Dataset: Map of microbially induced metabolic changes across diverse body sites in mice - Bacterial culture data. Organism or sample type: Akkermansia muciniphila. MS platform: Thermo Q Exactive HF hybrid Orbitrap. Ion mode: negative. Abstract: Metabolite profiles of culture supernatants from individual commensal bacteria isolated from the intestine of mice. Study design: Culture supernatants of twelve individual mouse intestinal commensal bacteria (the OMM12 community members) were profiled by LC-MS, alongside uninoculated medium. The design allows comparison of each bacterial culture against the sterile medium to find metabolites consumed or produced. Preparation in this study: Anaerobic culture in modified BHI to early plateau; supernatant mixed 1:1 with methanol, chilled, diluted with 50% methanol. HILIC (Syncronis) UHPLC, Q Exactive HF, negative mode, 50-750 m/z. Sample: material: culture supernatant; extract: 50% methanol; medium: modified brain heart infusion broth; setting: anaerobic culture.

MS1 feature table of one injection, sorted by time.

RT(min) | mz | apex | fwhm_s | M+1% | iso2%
1.90 | 325.183 | 7.8e3 | 3 | - | -
1.90 | 294.982 | 7.5e3 | 7 | - | -
1.90 | 117.340 | 6.9e3 | 6 | - | -
1.90 | 144.029 | 6.6e3 | 11 | - | -
1.90 | 116.698 | 6.4e3 | 8 | - | -
1.91 | 356.951 | 1.7e4 | 13 | - | -
1.91 | 118.926 | 6.9e3 | 13 | - | -
1.92 | 236.917 | 1.5e4 | 12 | - | -
1.92 | 378.933 | 7.5e3 | 4 | - | -
1.93 | 277.859 | 5.0e4 | 20 | - | -
1.93 | 237.914 | 3.5e4 | 12 | - | -
1.93 | 117.027 | 3.4e4 | 6 | - | -
1.93 | 100.914 | 3.3e4 | 3 | - | -
1.93 | 117.010 | 3.1e4 | 3 | - | -
1.93 | 117.011 | 3.1e4 | 5 | - | -
1.93 | 117.008 | 3.1e4 | 5 | - | -
1.93 | 117.030 | 2.5e4 | 8 | - | -
1.93 | 117.358 | 1.5e4 | 8 | - | -
1.93 | 200.941 | 1.2e4 | 15 | - | -
1.93 | 116.071 | 9.4e3 | 7 | - | -
1.93 | 215.037 | 8.4e3 | 20 | - | -
1.93 | 295.958 | 7.2e3 | 6 | - | -
1.93 | 100.940 | 6.4e3 | 4 | - | -
1.94 | 132.867 | 6.3e4 | 30 | - | -
1.94 | 171.831 | 2.8e4 | 21 | - | -
1.94 | 155.939 | 2.3e4 | 22 | - | -
1.94 | 136.861 | 7.6e3 | 12 | - | -
1.94 | 116.688 | 6.6e3 | 5 | - | -
1.94 | 251.912 | 6.4e3 | 6 | - | -
1.95 | 148.952 | 6.0e4 | 35 | - | -
1.95 | 134.864 | 3.8e4 | 25 | - | -
1.95 | 85.999 | 2.1e4 | 6 | - | -
1.95 | 173.828 | 8.8e3 | 7 | - | -
1.96 | 84.009 | 6.1e4 | 3 | - | -
1.96 | 146.927 | 1.4e4 | 3 | - | -
1.96 | 384.855 | 1.2e4 | 11 | 22 | -
1.96 | 120.996 | 9.4e3 | 6 | - | -
1.96 | 406.053 | 8.3e3 | 5 | - | -
1.96 | 123.012 | 7.3e3 | 7 | - | -
1.96 | 311.167 | 6.6e3 | 8 | - | -
1.98 | 185.006 | 4.4e4 | 18 | - | -
1.98 | 100.914 | 2.2e4 | 4 | - | -
1.98 | 144.891 | 9.2e3 | 17 | - | -
1.99 | 153.868 | 4.9e4 | 19 | - | -
1.99 | 174.977 | 1.3e4 | 30 | - | -
1.99 | 300.904 | 8.6e3 | 21 | - | -
2.00 | 116.995 | 6.1e4 | 2 | - | -
2.00 | 83.025 | 4.5e4 | 5 | - | -
2.00 | 115.897 | 1.8e4 | 10 | - | -
2.01 | 155.865 | 2.8e4 | 19 | - | -
2.01 | 144.066 | 2.3e4 | 23 | - | -
2.01 | 178.940 | 1.0e4 | 15 | - | -
2.01 | 75.008 | 7.8e3 | 10 | - | -
2.03 | 139.001 | 6.1e4 | 18 | 6 | -
2.03 | 284.931 | 4.4e4 | 28 | - | -
2.03 | 490.082 | 8.4e3 | 24 | - | -
2.04 | 224.016 | 1.9e4 | 18 | 10 | -
2.04 | 364.024 | 6.9e3 | 11 | - | -
2.06 | 100.926 | 1.5e4 | 12 | - | -
2.08 | 202.856 | 6.9e3 | 57 | - | -
2.09 | 115.943 | 1.7e4 | 25 | - | -
2.09 | 154.974 | 1.1e4 | 19 | - | -
2.09 | 295.735 | 1.1e4 | 17 | - | -
2.10 | 297.732 | 1.4e4 | 17 | - | -
2.10 | 230.102 | 9.3e3 | 11 | - | -
2.10 | 255.790 | 7.6e3 | 12 | - | -
2.15 | 328.808 | 2.7e4 | 71 | - | -
2.16 | 212.055 | 1.5e4 | 8 | - | -
2.18 | 115.897 | 1.5e4 | 30 | - | -
2.18 | 227.103 | 1.4e4 | 14 | 12 | -
2.19 | 83.025 | 5.6e4 | 14 | - | -
2.20 | 192.066 | 1.6e4 | 10 | 9 | -
2.22 | 100.926 | 1.6e4 | 11 | - | -
2.23 | 190.050 | 9.5e3 | 8 | - | -
2.27 | 188.092 | 3.2e4 | 11 | - | -
2.27 | 226.119 | 2.9e4 | 24 | - | -
2.27 | 201.957 | 2.1e4 | 23 | - | -
2.27 | 100.952 | 1.9e4 | 27 | - | -
2.27 | 204.050 | 7.7e3 | 19 | - | -
2.28 | 117.919 | 6.6e4 | 67 | - | -
2.28 | 100.914 | 1.9e4 | 14 | - | -
2.28 | 117.928 | 1.8e4 | 37 | - | -
2.28 | 100.926 | 1.4e4 | 4 | - | -
2.28 | 101.024 | 1.3e4 | 18 | - | -
2.28 | 232.824 | 8.7e3 | 43 | - | -
2.28 | 119.010 | 6.4e3 | 14 | - | -
2.29 | 259.042 | 1.1e4 | 14 | - | -
2.29 | 310.103 | 8.8e3 | 15 | - | -
2.30 | 198.863 | 1.0e4 | 73 | - | -
2.30 | 367.110 | 6.4e3 | 12 | - | -
2.32 | 242.122 | 4.9e4 | 19 | - | -
2.32 | 218.959 | 2.9e4 | 14 | - | -
2.32 | 293.074 | 2.5e4 | 15 | 13 | -
2.32 | 451.181 | 1.6e4 | 11 | 25 | -
2.32 | 226.084 | 9.0e3 | 14 | - | -
2.33 | 345.129 | 1.1e4 | 12 | 23 | -
2.33 | 325.012 | 8.5e3 | 13 | - | -
2.33 | 361.160 | 6.3e3 | 14 | - | -
2.34 | 59.013 | 4.5e4 | 14 | - | -
2.34 | 332.085 | 8.7e3 | 15 | - | -
2.34 | 261.058 | 6.7e3 | 14 | - | -
2.35 | 467.212 | 1.3e4 | 13 | - | -
2.35 | 259.074 | 1.2e4 | 17 | - | -
2.35 | 309.048 | 6.4e3 | 14 | - | -
2.35 | 286.946 | 6.4e3 | 20 | - | -
2.37 | 120.038 | 4.2e4 | 17 | 16 | -
2.37 | 141.019 | 8.7e3 | 10 | - | -
2.38 | 187.021 | 3.8e4 | 16 | - | -
2.38 | 309.105 | 9.2e3 | 20 | - | -
2.38 | 149.045 | 6.9e3 | 26 | - | -
2.39 | 83.025 | 6.2e4 | 11 | - | -
2.39 | 99.008 | 1.6e4 | 8 | - | -
2.40 | 326.134 | 8.9e3 | 20 | - | -
2.42 | 115.943 | 1.5e4 | 21 | - | -
2.42 | 146.927 | 1.4e4 | 8 | - | -
2.44 | 100.926 | 1.8e4 | 13 | - | -
2.49 | 100.926 | 1.4e4 | 4 | - | -
2.51 | 343.149 | 2.2e4 | 17 | - | -
2.51 | 326.123 | 7.3e3 | 14 | - | -
2.53 | 83.025 | 6.0e4 | 8 | - | -
2.53 | 413.170 | 9.3e3 | 10 | 23 | -
2.54 | 96.960 | 9.4e3 | 51 | - | -
2.57 | 291.097 | 2.6e4 | 14 | 18 | -
2.57 | 164.071 | 1.4e4 | 14 | - | -
2.58 | 274.068 | 2.0e4 | 12 | - | -
2.58 | 306.006 | 1.6e4 | 11 | - | -
2.58 | 146.927 | 1.5e4 | 10 | - | -
2.58 | 373.993 | 1.0e4 | 12 | 17 | -
2.59 | 202.108 | 2.1e4 | 14 | 10 | -
2.59 | 313.079 | 1.5e4 | 13 | - | -
2.61 | 117.928 | 1.8e4 | 19 | - | -
2.62 | 397.142 | 1.1e4 | 7 | 28 | -
2.63 | 69.009 | 7.9e3 | 9 | - | -
2.66 | 187.006 | 6.6e3 | 9 | - | -
2.68 | 146.927 | 1.2e4 | 5 | - | -
2.70 | 275.069 | 2.8e4 | 13 | 11 | 5
2.70 | 289.978 | 1.8e4 | 12 | - | -
2.70 | 258.040 | 1.8e4 | 12 | - | -
2.70 | 350.894 | 9.1e3 | 13 | - | -
2.70 | 191.053 | 9.0e3 | 11 | - | -
2.71 | 88.040 | 3.3e4 | 14 | - | -
2.71 | 281.086 | 2.1e4 | 19 | - | -
2.71 | 297.051 | 1.4e4 | 13 | 16 | -
2.72 | 148.043 | 1.0e4 | 16 | - | -
2.72 | 381.114 | 7.2e3 | 10 | - | -
2.72 | 352.891 | 6.6e3 | 13 | - | -
2.73 | 83.025 | 6.3e4 | 14 | - | -
2.73 | 192.066 | 3.3e4 | 20 | - | -
2.73 | 357.965 | 1.1e4 | 14 | - | -
2.73 | 212.035 | 6.9e3 | 14 | - | -
2.77 | 146.927 | 1.3e4 | 5 | - | -
2.78 | 190.017 | 1.2e4 | 14 | - | -
2.81 | 260.103 | 7.0e3 | 21 | - | -
2.85 | 176.874 | 1.2e4 | 29 | - | -
2.85 | 253.793 | 1.1e4 | 40 | - | -
2.85 | 157.871 | 8.7e3 | 10 | - | -
2.85 | 273.901 | 8.0e3 | 50 | - | -
2.86 | 197.056 | 4.3e4 | 11 | - | -
2.86 | 161.045 | 1.5e4 | 17 | - | -
2.86 | 255.790 | 7.8e3 | 29 | - | -
2.86 | 329.809 | 7.7e3 | 45 | - | -
2.86 | 157.870 | 7.4e3 | 8 | - | -
2.87 | 155.873 | 2.1e4 | 27 | - | -
2.87 | 146.927 | 1.4e4 | 6 | - | -
2.87 | 198.022 | 1.1e4 | 10 | - | -
2.87 | 221.949 | 9.4e3 | 14 | - | -
2.87 | 190.011 | 6.9e3 | 16 | - | -
2.89 | 176.038 | 2.5e4 | 13 | - | -
2.89 | 313.048 | 7.2e3 | 13 | - | -
2.90 | 83.025 | 6.1e4 | 4 | 4 | -
2.90 | 249.807 | 7.2e3 | 26 | - | -
2.91 | 216.087 | 1.2e4 | 11 | - | -
2.91 | 178.880 | 8.6e3 | 22 | - | -
2.92 | 259.074 | 5.2e4 | 22 | - | -
2.92 | 116.035 | 2.0e4 | 9 | - | -
2.94 | 84.990 | 2.1e4 | 32 | - | -
2.94 | 247.808 | 1.5e4 | 27 | - | -
2.94 | 157.871 | 9.5e3 | 4 | - | -
2.94 | 184.043 | 6.6e3 | 11 | - | -
2.96 | 146.927 | 1.3e4 | 10 | - | -
2.96 | 204.904 | 1.0e4 | 39 | - | -
2.96 | 260.078 | 6.5e3 | 24 | - | -
2.97 | 202.907 | 3.1e4 | 61 | - | -
2.97 | 225.913 | 1.3e4 | 30 | - | -
2.97 | 191.057 | 7.2e3 | 5 | - | -
2.99 | 157.872 | 1.1e4 | 13 | - | -
3.00 | 100.926 | 1.5e4 | 5 | - | -
3.00 | 115.897 | 1.3e4 | 16 | - | -
3.01 | 212.936 | 1.9e4 | 48 | - | -
3.07 | 83.025 | 6.0e4 | 4 | - | -
3.07 | 244.075 | 2.3e4 | 19 | - | -
3.09 | 139.944 | 6.0e4 | 45 | - | -
3.10 | 85.999 | 1.4e4 | 30 | - | -
3.11 | 146.927 | 1.1e4 | 4 | - | -
3.13 | 100.926 | 1.6e4 | 9 | - | -
3.14 | 251.947 | 2.9e4 | 34 | - | -
3.15 | 409.309 | 7.8e3 | 40 | 35 | -
3.15 | 309.108 | 7.0e3 | 5 | - | -
3.16 | 57.975 | 2.1e4 | 51 | - | -
3.16 | 100.926 | 1.6e4 | 3 | - | -
3.16 | 106.041 | 1.3e4 | 26 | - | -
3.18 | 213.014 | 6.7e3 | 3 | - | -
3.19 | 138.019 | 3.4e4 | 8 | 6 | -
3.19 | 188.056 | 2.1e4 | 17 | - | -
3.19 | 146.927 | 1.4e4 | 6 | - | -
3.19 | 420.004 | 6.4e3 | 2 | - | -
3.20 | 100.926 | 2.9e4 | 6 | - | -
3.20 | 312.119 | 2.3e4 | 7 | 15 | -
3.20 | 295.090 | 1.8e4 | 7 | - | -
3.20 | 160.061 | 8.0e3 | 14 | - | -
3.20 | 166.931 | 7.5e3 | 20 | - | -
3.20 | 142.967 | 6.6e3 | 30 | - | -
3.21 | 169.025 | 3.5e4 | 6 | - | -
3.21 | 334.100 | 1.5e4 | 6 | - | -
3.21 | 188.092 | 1.3e4 | 23 | - | -
3.21 | 267.942 | 1.2e4 | 5 | - | -
3.21 | 323.968 | 1.2e4 | 6 | - | -
3.21 | 140.952 | 1.0e4 | 6 | - | -
3.21 | 100.964 | 7.9e3 | 6 | - | -
3.21 | 103.956 | 7.8e3 | 26 | - | -
3.21 | 56.995 | 7.5e3 | 7 | - | -
3.23 | 181.939 | 3.9e4 | 8 | - | -
3.23 | 191.007 | 3.6e4 | 5 | - | -
3.23 | 151.996 | 2.0e4 | 7 | - | -
3.23 | 185.949 | 1.7e4 | 5 | - | -
3.23 | 146.923 | 1.2e4 | 5 | - | -
3.23 | 192.928 | 1.1e4 | 5 | - | -
3.23 | 243.967 | 1.1e4 | 5 | - | -
3.23 | 69.009 | 1.0e4 | 5 | - | -
3.23 | 298.004 | 1.0e4 | 5 | - | -
3.23 | 228.931 | 8.5e3 | 9 | - | -
3.23 | 287.087 | 8.3e3 | 5 | - | -
3.23 | 238.952 | 7.9e3 | 5 | - | -
3.23 | 270.058 | 7.7e3 | 5 | - | -
3.23 | 199.928 | 7.4e3 | 6 | - | -
3.23 | 301.996 | 7.0e3 | 3 | - | -
3.23 | 212.988 | 7.0e3 | 5 | - | -
3.23 | 80.011 | 6.9e3 | 6 | - | -
3.23 | 309.069 | 6.8e3 | 4 | - | -
3.23 | 147.029 | 6.7e3 | 7 | - | -
3.24 | 135.894 | 5.9e4 | 10 | 4 | 24
3.24 | 132.900 | 2.4e4 | 17 | - | -
3.24 | 74.962 | 1.8e4 | 8 | - | -
3.24 | 136.051 | 1.7e4 | 6 | - | -
3.24 | 214.107 | 1.7e4 | 8 | - | -
3.24 | 90.027 | 1.5e4 | 18 | - | -
3.24 | 59.013 | 1.4e4 | 4 | - | -
3.24 | 140.944 | 1.3e4 | 17 | - | -
3.24 | 351.845 | 1.1e4 | 14 | - | -
3.24 | 109.040 | 8.6e3 | 20 | - | -
3.24 | 191.019 | 8.5e3 | 8 | - | -
3.24 | 173.978 | 7.5e3 | 5 | - | -
3.25 | 279.037 | 4.8e4 | 9 | 10 | 25
3.25 | 110.035 | 4.7e4 | 8 | - | -
3.25 | 251.921 | 3.8e4 | 21 | 7 | -
3.25 | 133.014 | 2.8e4 | 8 | - | -
3.25 | 115.897 | 2.4e4 | 8 | - | -
3.25 | 311.048 | 1.2e4 | 10 | - | -
3.25 | 333.092 | 9.6e3 | 11 | - | -
3.26 | 173.925 | 4.6e4 | 70 | - | -
3.26 | 100.952 | 3.5e4 | 5 | 11 | -
3.26 | 115.943 | 2.7e4 | 7 | 12 | -
3.26 | 146.927 | 2.5e4 | 5 | - | -
3.26 | 128.928 | 1.8e4 | 11 | - | -
3.26 | 144.955 | 1.7e4 | 5 | - | -
3.26 | 500.782 | 1.2e4 | 20 | - | -
3.26 | 310.840 | 1.2e4 | 14 | - | -
3.26 | 237.816 | 1.1e4 | 11 | - | -
3.26 | 212.910 | 9.3e3 | 39 | - | -
3.26 | 187.021 | 8.5e3 | 17 | - | -
3.28 | 201.858 | 6.1e4 | 13 | 5 | -
3.28 | 297.732 | 5.9e4 | 22 | 12 | 43
3.28 | 295.735 | 4.5e4 | 23 | - | -
3.28 | 236.816 | 4.3e4 | 9 | - | -
3.28 | 235.819 | 3.0e4 | 12 | - | -
3.28 | 194.905 | 2.8e4 | 24 | - | -
3.28 | 198.863 | 2.6e4 | 13 | - | -
3.28 | 182.988 | 2.0e4 | 5 | - | -
3.28 | 245.848 | 1.7e4 | 13 | - | -
3.28 | 202.856 | 1.4e4 | 11 | - | -
3.28 | 232.824 | 1.4e4 | 10 | - | -
3.28 | 132.923 | 1.1e4 | 26 | - | -
3.28 | 202.881 | 1.0e4 | 10 | - | -
3.28 | 269.787 | 8.9e3 | 8 | - | -
3.28 | 334.744 | 7.9e3 | 8 | - | -
3.28 | 301.726 | 6.8e3 | 11 | - | -
3.28 | 242.853 | 6.6e3 | 13 | - | -
3.28 | 307.879 | 6.5e3 | 14 | - | -
3.28 | 228.993 | 6.3e3 | 7 | - | -
3.29 | 100.914 | 3.2e4 | 12 | - | -
3.29 | 100.926 | 3.2e4 | 24 | - | -
3.29 | 199.850 | 1.4e4 | 19 | - | -
3.29 | 253.793 | 1.4e4 | 23 | - | -
3.29 | 255.790 | 9.9e3 | 21 | - | -
3.29 | 283.858 | 6.3e3 | 11 | - | -
3.30 | 185.006 | 9.0e3 | 23 | - | -
3.30 | 187.097 | 8.5e3 | 23 | - | -
3.31 | 100.914 | 3.0e4 | 6 | - | -
3.31 | 543.779 | 8.3e3 | 14 | - | -
3.31 | 173.081 | 6.3e3 | 23 | - | -
3.33 | 115.944 | 2.5e4 | 20 | - | -
3.33 | 144.955 | 1.5e4 | 21 | - | -
3.34 | 115.897 | 2.6e4 | 9 | - | -
3.34 | 144.890 | 1.6e4 | 17 | - | -
3.35 | 293.074 | 2.2e4 | 10 | - | -
3.35 | 182.006 | 1.0e4 | 8 | - | -
3.35 | 261.063 | 9.2e3 | 10 | - | -
3.35 | 332.085 | 6.5e3 | 11 | - | -
3.36 | 83.025 | 5.0e4 | 5 | - | -
3.36 | 115.943 | 2.4e4 | 8 | - | -
3.36 | 144.955 | 1.5e4 | 30 | - | -
3.36 | 230.102 | 1.2e4 | 9 | - | -
3.36 | 263.102 | 1.0e4 | 12 | - | -
3.36 | 250.107 | 9.0e3 | 8 | - | -
3.36 | 318.069 | 6.7e3 | 9 | - | -
3.36 | 219.106 | 6.4e3 | 23 | - | -
3.38 | 100.952 | 3.0e4 | 8 | - | -
3.38 | 279.058 | 1.8e4 | 9 | - | -
3.38 | 309.108 | 1.4e4 | 17 | 19 | -
3.38 | 310.103 | 1.3e4 | 10 | - | -
3.39 | 275.102 | 6.6e4 | 10 | 15 | -
3.39 | 129.936 | 1.1e4 | 40 | - | -
3.40 | 218.102 | 6.2e4 | 26 | - | -
3.40 | 141.020 | 7.3e3 | 8 | - | -
3.41 | 153.868 | 2.3e4 | 31 | - | -
3.43 | 146.927 | 2.1e4 | 23 | - | -
3.43 | 248.843 | 1.7e4 | 32 | - | -
3.43 | 176.038 | 8.3e3 | 8 | - | -
3.44 | 250.071 | 8.0e3 | 10 | - | -
3.44 | 145.050 | 7.7e3 | 36 | - | -
3.45 | 109.999 | 3.3e4 | 5 | - | -
3.45 | 118.926 | 1.5e4 | 14 | - | -
3.45 | 125.928 | 1.1e4 | 5 | - | -
3.45 | 281.074 | 8.3e3 | 10 | - | -
3.47 | 121.981 | 4.0e4 | 5 | - | -
3.47 | 115.897 | 2.0e4 | 14 | - | -
3.48 | 107.956 | 1.4e4 | 7 | - | -
3.49 | 243.097 | 2.1e4 | 8 | - | -
3.49 | 329.134 | 1.9e4 | 11 | 17 | -
3.49 | 212.055 | 1.3e4 | 9 | - | -
3.49 | 157.025 | 1.1e4 | 8 | - | -
3.49 | 226.801 | 9.3e3 | 10 | - | -
3.50 | 224.802 | 2.9e4 | 8 | - | -
3.50 | 222.810 | 2.4e4 | 11 | - | -
3.50 | 287.745 | 1.3e4 | 11 | - | -
3.50 | 180.877 | 9.5e3 | 5 | - | -
3.50 | 498.782 | 9.0e3 | 27 | - | -
3.50 | 158.045 | 7.9e3 | 6 | - | -
3.50 | 121.004 | 6.8e3 | 8 | - | -
3.50 | 351.079 | 6.5e3 | 5 | - | -
3.50 | 181.071 | 6.3e3 | 14 | - | -
3.50 | 242.854 | 6.3e3 | 5 | - | -
3.52 | 226.829 | 4.2e4 | 10 | - | -
3.52 | 380.712 | 2.2e4 | 8 | - | -
3.52 | 266.063 | 1.4e4 | 7 | - | -
3.52 | 93.009 | 1.2e4 | 8 | - | -
3.52 | 289.742 | 1.1e4 | 9 | - | -
3.52 | 144.045 | 8.4e3 | 15 | - | -
3.53 | 244.849 | 4.8e4 | 32 | - | -
3.53 | 165.055 | 1.2e4 | 44 | - | -
3.53 | 209.066 | 7.9e3 | 16 | - | -
3.54 | 240.134 | 3.9e4 | 10 | 15 | -
3.54 | 160.061 | 1.4e4 | 6 | - | -
3.54 | 290.852 | 1.1e4 | 51 | - | -
3.54 | 136.862 | 6.6e3 | 5 | - | -
3.55 | 59.996 | 2.0e4 | 6 | - | -
3.55 | 273.901 | 1.7e4 | 6 | - | -
3.55 | 144.891 | 1.2e4 | 19 | - | -
3.55 | 100.946 | 8.5e3 | 5 | - | -
3.55 | 293.889 | 6.6e3 | 27 | - | -
3.57 | 98.949 | 3.0e4 | 6 | - | -
3.58 | 96.960 | 4.7e4 | 6 | - | -
3.58 | 83.025 | 4.2e4 | 5 | - | -
3.58 | 124.954 | 2.5e4 | 6 | - | -
3.58 | 100.914 | 2.1e4 | 9 | - | -
3.58 | 274.118 | 9.3e3 | 9 | - | -
3.59 | 246.846 | 5.0e4 | 31 | - | -
3.59 | 103.040 | 2.6e4 | 49 | - | -
3.59 | 342.086 | 1.1e4 | 12 | - | -
3.59 | 243.080 | 9.0e3 | 9 | - | -
3.59 | 233.935 | 8.5e3 | 36 | - | -
3.59 | 329.074 | 6.5e3 | 8 | - | -
3.60 | 178.871 | 1.7e4 | 9 | - | -
3.60 | 346.103 | 7.6e3 | 8 | - | -
3.62 | 129.019 | 3.1e4 | 7 | - | -
3.63 | 93.009 | 2.4e4 | 5 | - | -
3.63 | 318.108 | 1.2e4 | 12 | - | -
3.64 | 174.076 | 1.3e4 | 10 | - | -
3.66 | 102.019 | 4.2e4 | 33 | - | -
3.66 | 115.897 | 1.6e4 | 17 | - | -
3.66 | 173.045 | 1.3e4 | 8 | - | -
3.66 | 258.108 | 1.3e4 | 7 | - | -
3.67 | 83.025 | 4.5e4 | 3 | - | -
3.67 | 107.025 | 2.6e4 | 5 | - | -
3.67 | 155.082 | 1.1e4 | 8 | - | -
3.67 | 174.040 | 9.8e3 | 8 | - | -
3.68 | 187.006 | 5.9e4 | 6 | 8 | -
3.68 | 267.059 | 5.2e4 | 8 | 11 | -
3.68 | 272.103 | 1.5e4 | 11 | - | -
3.68 | 306.069 | 1.5e4 | 8 | - | -
